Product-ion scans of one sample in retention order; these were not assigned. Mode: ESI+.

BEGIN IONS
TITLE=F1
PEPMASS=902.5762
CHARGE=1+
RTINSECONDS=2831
113.0341 36
146.1309 43
184.0747 65
198.9738 87
258.0581 48
284.0980 41
317.2394 42
407.1290 43
463.2166 100
543.0383 41
591.2145 48
597.9229 49
618.5226 42
759.1536 60
817.4997 55
END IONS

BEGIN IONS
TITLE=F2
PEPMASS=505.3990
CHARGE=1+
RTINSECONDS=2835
128.0921 5
153.9908 4
165.1839 8
221.1438 5
235.2244 7
283.0725 7
303.3568 9
315.3028 6
320.3707 8
347.3740 8
351.3539 8
391.4390 10
393.0207 8
407.4081 11
416.4730 7
417.5134 7
431.4315 10
434.5072 16
435.3521 9
445.5252 12
447.5111 6
461.4102 9
469.5052 9
487.5645 100
488.4578 18
489.5745 9
496.3600 5
497.0129 34
END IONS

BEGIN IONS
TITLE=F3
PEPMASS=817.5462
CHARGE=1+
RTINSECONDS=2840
179.0643 2
184.0316 4
203.1085 4
219.0553 100
470.1269 2
526.1441 13
535.4686 3
575.6168 3
576.4065 10
632.3131 14
687.7483 6
688.4882 30
744.4485 56
759.5482 2
799.7429 4
800.6951 6
END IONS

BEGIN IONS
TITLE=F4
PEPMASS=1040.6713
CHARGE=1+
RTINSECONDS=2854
264.2234 5
264.9546 3
309.9936 5
506.6876 3
518.5471 5
536.6150 44
648.3425 4
680.0175 3
698.6219 11
726.6133 4
727.7028 5
813.6367 5
831.5788 3
838.6584 2
860.7579 18
878.7735 16
880.0405 5
893.2812 5
905.6087 2
933.3903 3
955.4092 11
1004.7842 6
1022.7518 100
1024.0811 3
END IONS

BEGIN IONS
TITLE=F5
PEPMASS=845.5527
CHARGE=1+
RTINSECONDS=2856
120.9660 31
166.1338 5
184.0727 18
195.0035 13
242.1218 4
264.2685 31
265.2713 17
341.3044 74
385.2733 49
407.2549 59
454.1944 4
461.2635 33
494.3360 5
505.2319 100
600.6579 4
605.7320 4
618.9919 5
765.8061 5
END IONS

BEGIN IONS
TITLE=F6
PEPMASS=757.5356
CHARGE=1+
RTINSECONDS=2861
91.9928 6
138.8827 6
155.0104 57
157.1035 7
162.7977 5
184.0732 43
185.0766 7
195.0012 10
252.7391 6
265.2516 15
315.2740 7
339.2890 100
388.9406 5
432.2187 7
457.0184 6
506.6111 6
574.4855 8
652.8177 6
742.3234 7
END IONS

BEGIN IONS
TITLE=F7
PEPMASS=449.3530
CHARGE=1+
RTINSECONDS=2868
85.0220 29
86.1019 14
87.0789 3
99.0212 24
99.9976 11
141.0593 76
142.0836 61
143.0872 17
148.9785 49
149.9512 36
150.9370 17
166.9893 13
167.9882 11
169.0626 7
289.2623 32
290.1905 100
291.1874 97
307.2141 13
308.2096 36
309.1953 56
337.3112 3
389.4771 3
391.3799 2
393.3570 3
413.3411 4
430.4980 2
431.4805 26
END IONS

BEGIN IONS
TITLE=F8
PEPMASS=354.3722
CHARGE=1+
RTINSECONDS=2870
98.1127 2
103.0029 100
115.9758 2
123.1104 3
144.1215 3
163.1448 7
164.0609 4
175.0777 68
194.1071 4
205.7829 4
230.2524 3
267.1589 4
282.2632 3
295.2923 3
300.3021 2
336.4114 48
337.3724 30
END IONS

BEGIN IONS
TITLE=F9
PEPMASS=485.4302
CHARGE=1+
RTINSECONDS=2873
110.9096 4
175.0829 3
183.0331 3
215.0822 3
233.1514 3
293.1400 6
295.2237 2
300.3499 11
310.2968 3
315.2830 7
331.2188 3
356.2874 3
363.4109 3
377.4530 4
387.8708 4
395.4483 3
409.1663 6
425.2943 9
426.3929 3
427.3790 5
429.2991 7
431.4729 3
449.4731 10
455.4935 3
456.4178 3
466.6924 15
467.4424 100
468.4014 29
END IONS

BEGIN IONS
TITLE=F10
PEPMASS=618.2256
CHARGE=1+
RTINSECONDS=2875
227.2792 7
268.1865 13
306.3809 8
329.7502 6
344.3155 7
370.9601 8
404.3954 6
432.4859 7
487.3505 7
505.4687 7
518.7786 9
531.6985 9
551.6865 10
557.4269 23
558.4431 10
559.6426 38
560.6734 10
561.5541 6
564.6985 7
582.6018 14
583.6530 6
585.7287 7
588.6014 8
599.6671 100
600.7330 61
601.7165 8
609.3473 10
610.0332 10
END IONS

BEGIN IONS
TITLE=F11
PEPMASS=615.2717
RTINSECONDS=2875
137.1238 2
222.2414 3
239.2589 40
240.2212 5
241.2557 12
270.1411 2
327.3553 18
328.2940 19
329.3463 5
340.0009 8
340.9992 3
342.0544 15
358.2717 5
450.5327 3
541.6000 2
579.8266 2
597.0848 12
598.2712 100
607.3886 3
END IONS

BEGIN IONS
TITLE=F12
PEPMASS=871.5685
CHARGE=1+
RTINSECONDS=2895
95.0859 7
99.0027 6
182.8580 6
184.0731 15
184.1990 6
192.9308 5
226.9016 6
254.0629 6
261.0393 9
269.2273 7
279.2459 6
283.0190 100
287.2390 7
295.2420 10
298.0031 6
313.2527 15
367.3162 7
369.2809 15
505.2300 24
541.0674 7
589.5225 18
611.5423 61
620.7486 6
652.4338 6
853.6882 6
END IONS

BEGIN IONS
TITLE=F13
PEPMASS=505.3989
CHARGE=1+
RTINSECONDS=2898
111.0918 5
179.0855 4
191.1148 4
264.3035 4
265.2300 7
267.2540 3
270.2733 5
283.1104 5
301.1305 5
311.2711 6
339.3238 4
375.4483 3
379.3229 5
386.3867 4
427.4104 3
429.3603 8
433.5239 12
445.3825 5
447.5068 26
453.6737 10
460.1817 8
469.6566 11
470.5549 7
486.5094 4
487.5591 100
488.5170 22
497.0977 29
497.7731 7
END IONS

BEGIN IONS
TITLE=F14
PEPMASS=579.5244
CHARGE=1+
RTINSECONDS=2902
121.0499 6
123.0923 7
135.0620 10
136.0393 6
137.1148 11
138.0276 4
149.0727 8
151.0410 11
152.1779 5
163.0734 5
165.1058 10
166.1392 5
221.2710 7
222.2417 4
239.1767 42
240.1951 41
247.2250 19
248.2329 20
265.1961 91
266.2102 100
267.2052 10
321.2912 20
322.2836 31
323.2968 8
504.6017 24
505.6070 8
522.6231 4
561.6481 10
END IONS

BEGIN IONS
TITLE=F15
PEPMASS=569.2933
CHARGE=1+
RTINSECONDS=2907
401.1064 18
457.1686 100
513.2310 14
END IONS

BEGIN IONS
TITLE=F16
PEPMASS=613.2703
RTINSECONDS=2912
147.0805 4
151.0964 4
171.1201 4
203.1712 5
204.0677 5
239.2387 36
269.1695 14
270.2786 15
282.1545 4
289.2266 5
307.3438 9
308.3802 10
327.3810 52
340.0681 16
341.3545 10
352.2753 5
357.1782 7
358.2826 6
461.5525 4
501.3638 5
537.4467 4
550.6831 5
555.5365 6
556.6664 15
557.4323 33
594.6799 22
595.9166 100
596.6561 15
END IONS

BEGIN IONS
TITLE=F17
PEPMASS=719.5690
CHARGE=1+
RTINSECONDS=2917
183.9988 100
701.6987 19
END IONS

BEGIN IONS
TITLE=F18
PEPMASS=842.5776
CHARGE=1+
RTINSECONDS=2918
184.0185 17
326.3322 9
353.3318 13
376.2969 10
400.3733 16
409.3101 8
458.4182 12
504.2448 13
537.5093 28
548.5147 8
573.5300 13
635.8444 9
643.6970 11
653.7620 9
657.7100 81
659.5716 26
683.5646 15
688.6868 19
692.6476 28
727.5892 39
738.6263 13
741.6523 24
744.6799 11
755.7083 100
768.5601 46
783.6592 61
823.9601 21
824.7383 79
END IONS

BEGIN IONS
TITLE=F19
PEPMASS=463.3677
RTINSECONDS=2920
85.0302 57
86.0171 27
99.0619 63
100.0211 37
141.0191 78
142.0020 80
143.1281 15
155.0137 55
156.1906 47
165.1127 31
211.0794 30
289.2500 53
290.1624 98
291.1529 100
295.1933 14
303.3562 28
304.2163 70
305.1830 84
307.2236 19
308.1826 37
309.2394 47
322.3135 39
323.2832 32
333.1097 16
351.2552 70
405.4704 14
445.4637 100
446.2227 38
END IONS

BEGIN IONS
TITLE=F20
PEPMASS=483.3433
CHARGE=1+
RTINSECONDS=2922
183.1431 2
216.1298 3
329.2049 13
343.1338 11
344.2873 2
411.3148 3
464.5401 10
465.4579 100
466.4152 5
END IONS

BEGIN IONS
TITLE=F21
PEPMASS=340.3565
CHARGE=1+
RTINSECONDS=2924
81.0763 10
95.0535 20
96.0402 9
110.0078 18
111.0458 7
112.0288 14
121.0409 9
135.0528 20
136.1359 22
142.1200 8
150.0907 15
151.1409 12
152.1519 14
154.0937 13
164.1578 15
194.1779 8
197.1335 6
212.1899 8
247.1852 10
248.2293 51
254.2305 8
265.2751 49
266.2769 100
275.9945 7
278.2497 18
304.3105 34
321.3350 13
322.3679 43
END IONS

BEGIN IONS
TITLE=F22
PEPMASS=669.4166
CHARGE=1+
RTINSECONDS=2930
237.1208 8
277.2473 8
284.3416 8
295.7503 8
319.2635 9
401.4458 8
421.3436 10
429.6730 12
439.4081 12
467.9905 11
485.5846 10
515.5052 19
523.0366 7
539.2866 7
545.5823 41
563.6075 18
566.7802 10
575.6046 10
604.6890 10
609.6731 26
611.5233 89
612.8152 16
623.4729 8
624.5734 25
633.6182 12
650.6907 14
651.5825 100
652.3847 22
END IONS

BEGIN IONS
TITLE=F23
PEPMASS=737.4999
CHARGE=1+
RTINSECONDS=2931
183.9736 59
184.9810 17
282.0952 7
303.2928 5
323.7502 5
343.2946 6
407.4437 5
454.2779 6
463.3363 5
482.4804 21
483.4954 46
492.4676 7
550.5220 5
551.5057 13
552.5735 100
593.4549 6
596.5826 29
611.7553 8
613.6717 9
639.6513 26
649.6109 6
660.7610 8
677.6138 21
678.6311 5
679.5817 29
718.7461 13
719.5950 35
720.6049 39
END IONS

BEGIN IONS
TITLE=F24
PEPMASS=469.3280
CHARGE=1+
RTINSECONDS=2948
109.0505 3
169.1582 4
171.0251 3
182.1926 2
213.1808 3
215.1422 3
241.1917 3
249.9172 3
295.2747 3
326.3364 4
327.2675 2
329.2301 100
330.3468 13
341.2253 4
393.4783 4
397.3499 4
408.7110 10
409.4865 17
410.4564 4
423.4451 11
426.4822 3
432.9099 8
434.4908 3
437.3980 6
450.4364 22
451.5455 58
452.5037 38
460.6715 3
END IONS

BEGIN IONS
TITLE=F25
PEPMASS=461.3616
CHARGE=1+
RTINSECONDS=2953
83.0263 5
85.0426 30
99.0545 41
113.1061 8
141.0617 74
148.9741 13
155.0576 64
167.0418 2
287.9101 3
289.1334 100
301.3275 2
303.1332 90
307.1971 38
321.2433 30
443.5104 3
END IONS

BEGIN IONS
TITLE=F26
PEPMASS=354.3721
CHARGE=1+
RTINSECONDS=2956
95.1258 3
103.0274 100
175.0933 45
181.1060 2
225.1889 3
280.3360 2
296.2980 3
298.3509 3
312.3131 5
326.3730 2
336.3712 46
337.3278 39
END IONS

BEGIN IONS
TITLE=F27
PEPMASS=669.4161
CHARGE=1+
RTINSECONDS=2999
184.0410 4
250.2274 62
251.2695 39
264.2710 17
265.2827 5
283.3495 6
371.1910 4
476.5570 4
488.5762 56
489.5966 53
491.6503 8
506.6870 40
507.6661 23
557.5654 6
567.5769 3
574.6006 5
585.3457 5
587.5986 4
588.4840 6
593.6740 5
606.6634 8
608.8502 8
609.6917 5
611.5067 100
623.5624 5
633.5534 6
651.6067 44
652.5681 8
END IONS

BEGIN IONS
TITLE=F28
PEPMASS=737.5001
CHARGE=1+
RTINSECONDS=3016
91.0539 2
95.0852 3
119.0853 2
121.1011 3
124.9993 3
133.1012 3
135.1168 2
184.0732 100
185.0767 8
186.0778 2
203.1795 5
237.2210 4
311.2580 27
330.2798 2
597.4865 33
640.4467 3
END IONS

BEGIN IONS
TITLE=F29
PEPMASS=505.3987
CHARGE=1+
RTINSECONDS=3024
123.1241 6
139.1023 4
177.1662 9
193.0350 10
211.1974 15
220.1063 8
265.2832 9
275.2762 4
282.2045 9
284.1708 5
305.1952 5
307.3376 7
345.2596 5
361.0721 5
377.4288 22
401.9971 7
417.3611 6
424.4463 7
429.3525 6
433.5048 16
443.9775 10
445.3382 22
449.4724 6
469.5543 16
474.5111 5
487.5096 100
488.4170 25
496.9312 25
END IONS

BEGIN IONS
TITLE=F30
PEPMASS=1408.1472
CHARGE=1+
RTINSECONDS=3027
685.6390 3
686.6522 4
703.7465 100
704.6564 100
705.6118 19
717.6351 4
718.6355 4
886.1414 7
886.7545 47
887.6526 76
888.6252 17
END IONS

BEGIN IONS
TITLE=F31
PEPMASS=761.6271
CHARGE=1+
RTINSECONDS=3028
95.0853 4
109.1007 4
124.9997 3
135.1166 3
184.0732 100
185.0770 10
186.0781 4
577.5182 53
END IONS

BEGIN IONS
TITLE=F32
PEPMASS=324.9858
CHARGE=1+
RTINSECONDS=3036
97.0511 5
109.0717 10
113.0880 6
137.0556 4
138.9656 4
141.1491 3
165.1217 4
169.0316 4
171.1903 5
195.1874 4
227.2481 3
229.2463 8
237.1124 4
253.2220 17
264.2990 3
265.1971 8
267.2770 16
268.2364 8
269.3134 4
271.3347 32
279.3086 6
282.1332 3
289.3388 15
293.2358 4
295.2535 6
306.3236 9
307.2735 100
308.3480 7
END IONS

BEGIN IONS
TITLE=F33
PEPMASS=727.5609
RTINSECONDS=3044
146.9818 19
504.5038 4
542.4899 14
543.4940 29
544.4967 100
667.4871 6
668.4892 29
END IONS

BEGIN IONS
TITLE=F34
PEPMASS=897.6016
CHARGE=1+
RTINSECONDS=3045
112.1248 3
131.0509 4
144.8711 4
175.1182 3
184.0720 6
271.9102 4
283.0190 100
314.7039 4
315.3727 4
322.1915 4
341.3040 12
345.9202 3
408.9839 4
409.0958 4
431.3468 3
443.2610 4
459.5347 4
483.7891 4
519.4236 4
615.5352 11
637.5162 17
683.9944 4
727.9856 3
776.3757 3
END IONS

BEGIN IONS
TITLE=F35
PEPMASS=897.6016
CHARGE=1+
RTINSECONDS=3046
283.0833 25
592.6541 4
613.4969 8
615.7295 15
628.8240 2
637.6672 100
655.7339 4
703.8155 3
761.7639 4
782.7540 3
796.7982 4
804.3860 3
837.5002 3
838.6361 2
878.8680 5
879.8985 9
880.7153 8
END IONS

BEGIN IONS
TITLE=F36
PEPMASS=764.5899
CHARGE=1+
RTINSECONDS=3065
183.9924 8
577.6379 3
578.5978 5
579.5657 21
623.6247 28
666.5295 4
706.5656 100
END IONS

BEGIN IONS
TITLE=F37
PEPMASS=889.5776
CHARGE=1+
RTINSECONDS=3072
101.8982 6
147.0553 5
171.1730 6
184.0731 100
209.7738 4
218.8107 5
227.1322 5
268.7456 6
289.2518 19
303.9437 5
317.0653 13
341.3062 18
345.2783 23
349.7749 5
419.9281 5
423.8778 5
629.5509 23
671.2662 6
END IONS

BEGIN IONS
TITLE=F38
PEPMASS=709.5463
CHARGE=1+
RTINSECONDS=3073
124.9997 3
184.0733 100
185.0768 32
186.0776 21
187.0811 2
END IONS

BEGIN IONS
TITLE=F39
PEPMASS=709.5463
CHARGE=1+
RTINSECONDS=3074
184.0337 100
185.0194 34
186.0083 21
END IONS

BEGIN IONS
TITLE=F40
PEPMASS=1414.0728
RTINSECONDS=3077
706.6685 97
707.6049 100
708.5602 16
720.5983 12
721.6167 15
722.6016 2
889.6294 5
890.6503 7
1354.0741 4
END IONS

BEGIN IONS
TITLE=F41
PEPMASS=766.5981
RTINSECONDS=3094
183.9620 11
583.4999 12
623.5770 6
624.6033 12
625.5702 100
707.5004 44
708.6179 14
748.6151 3
END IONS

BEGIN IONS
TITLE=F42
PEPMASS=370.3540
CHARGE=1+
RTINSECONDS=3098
135.0607 78
136.0695 43
147.0361 47
148.0990 48
149.0945 39
161.0935 78
162.1754 52
175.1773 40
176.0916 35
190.1176 52
203.1615 43
204.2588 41
215.1745 32
216.1337 40
218.2009 35
230.1499 52
233.1832 39
234.2175 81
243.3009 76
244.2228 100
248.3054 35
257.2483 31
258.2955 71
260.2815 70
274.2270 56
287.3217 36
288.2357 95
314.3277 37
END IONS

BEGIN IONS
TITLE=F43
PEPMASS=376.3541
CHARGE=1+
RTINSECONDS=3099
96.0336 7
109.0180 7
111.0875 6
133.1532 6
152.0628 15
161.1322 15
169.0724 8
180.1833 6
194.1833 6
231.1619 7
238.2941 10
265.0278 6
271.2035 8
273.1877 5
278.2481 18
279.1963 10
291.2595 9
293.1786 8
299.1353 34
313.9293 10
316.2314 27
318.9925 21
319.9694 7
340.3622 10
346.7343 8
358.2126 57
359.3611 100
368.4136 14
END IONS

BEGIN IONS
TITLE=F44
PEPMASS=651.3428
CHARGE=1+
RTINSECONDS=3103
277.2923 12
295.2646 100
322.0268 46
341.4207 6
595.6266 2
632.7606 8
633.7441 23
634.3810 71
END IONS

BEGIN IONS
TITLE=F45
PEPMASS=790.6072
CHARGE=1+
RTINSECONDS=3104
184.0329 25
591.7277 3
603.6720 5
604.6961 8
605.6670 56
649.6415 42
692.6172 3
730.6627 6
731.7204 10
732.6944 100
772.6614 7
END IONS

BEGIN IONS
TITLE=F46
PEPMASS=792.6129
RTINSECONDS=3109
184.0391 12
606.7911 2
607.6927 8
609.5934 24
651.7518 14
733.0044 6
733.6255 100
734.6945 100
774.8834 3
775.7542 2
END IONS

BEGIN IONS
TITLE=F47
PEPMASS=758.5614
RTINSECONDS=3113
183.9663 100
184.9665 15
186.0260 6
503.0330 2
573.4321 6
574.5181 4
575.5671 4
604.5670 7
697.5395 4
698.6127 23
699.5801 40
741.5930 3
END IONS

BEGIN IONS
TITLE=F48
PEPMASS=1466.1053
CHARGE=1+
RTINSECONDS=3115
732.6125 81
733.6033 100
734.6024 26
746.6144 10
747.6443 14
748.6669 4
915.6921 3
916.6970 6
1406.0359 4
1407.1436 3
END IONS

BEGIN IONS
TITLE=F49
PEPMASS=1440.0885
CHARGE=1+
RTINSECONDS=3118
705.8624 2
706.6479 79
707.6384 83
708.6235 13
720.6281 10
721.6364 13
722.6572 2
732.6477 81
733.6333 100
734.6240 16
746.6378 14
747.6582 14
748.6870 3
889.8335 4
890.7853 5
915.8083 5
916.8293 8
917.7642 2
1380.0909 8
1381.1801 3
END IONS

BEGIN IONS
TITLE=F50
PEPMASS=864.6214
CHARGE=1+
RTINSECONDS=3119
106.8939 4
133.8853 3
184.0727 15
256.2625 14
266.2843 10
284.2956 21
302.3081 7
368.8586 4
408.0258 3
417.1687 3
522.5238 100
540.5341 6
624.6611 3
653.5654 4
679.5735 6
END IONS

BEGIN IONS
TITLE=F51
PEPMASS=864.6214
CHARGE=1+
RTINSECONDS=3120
522.5802 15
540.5822 100
541.2838 2
653.7029 2
679.6132 4
702.5214 11
806.6395 11
END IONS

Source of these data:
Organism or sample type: Homo sapiens
Mass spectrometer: LTQ Orbitrap Velos
Treatment: MERS-CoV delta35 mutant infection
Method: lipidomics, positive mode
Time: 7 hours
Material: Calu-3 2B4 cells
Dataset: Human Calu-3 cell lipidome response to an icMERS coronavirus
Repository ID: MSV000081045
